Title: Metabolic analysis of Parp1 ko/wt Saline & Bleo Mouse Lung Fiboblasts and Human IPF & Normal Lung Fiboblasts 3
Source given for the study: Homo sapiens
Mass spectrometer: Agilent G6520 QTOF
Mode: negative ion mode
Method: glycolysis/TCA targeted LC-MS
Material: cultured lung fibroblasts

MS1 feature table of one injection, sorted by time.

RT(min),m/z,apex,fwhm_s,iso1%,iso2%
18.01,269.248,5.7e2,6,-,-
18.03,270.938,7.0e2,24,-,-
18.06,250.980,6.2e2,11,-,-
18.06,909.057,5.0e2,9,-,-
18.08,253.216,6.4e2,57,-,-
18.11,211.932,7.3e2,16,-,-
18.11,314.904,7.3e2,15,-,-
18.15,196.906,8.6e2,13,-,-
18.15,160.841,6.4e2,27,-,-
18.16,121.030,8.8e2,49,-,-
18.16,1008.008,5.1e2,13,-,-
18.16,174.056,5.0e2,14,-,-
18.18,255.823,8.0e2,50,-,-
18.18,856.981,7.6e2,64,-,-
18.20,156.943,7.7e2,7,-,-
18.21,132.898,7.6e2,8,-,-
18.21,235.175,5.7e2,6,-,-
18.21,162.837,5.7e2,53,-,-
18.21,661.364,5.3e2,7,-,-
18.23,350.859,7.4e2,20,-,-
18.23,191.020,6.0e2,34,-,-
18.25,259.023,8.3e2,16,-,-
18.25,281.246,8.1e2,115,-,-
18.25,192.909,5.8e2,24,-,-
18.25,132.999,5.5e2,19,-,-
18.26,132.901,7.1e2,5,-,-
18.26,470.249,5.4e2,12,-,-
18.28,1176.235,1.0e3,160,-,-
18.28,1005.971,9.0e2,78,-,-
18.28,219.847,7.3e2,33,-,-
18.28,299.000,7.0e2,11,-,-
18.28,940.000,6.3e2,79,-,-
18.28,223.020,6.2e2,10,-,-
18.28,501.263,5.7e2,19,-,-
18.28,305.022,5.6e2,26,-,-
18.28,693.971,5.6e2,27,-,-
18.28,445.228,5.4e2,9,-,-
18.29,257.820,7.6e2,27,-,-
18.29,130.087,6.5e2,42,-,-
18.29,635.348,5.4e2,5,-,-
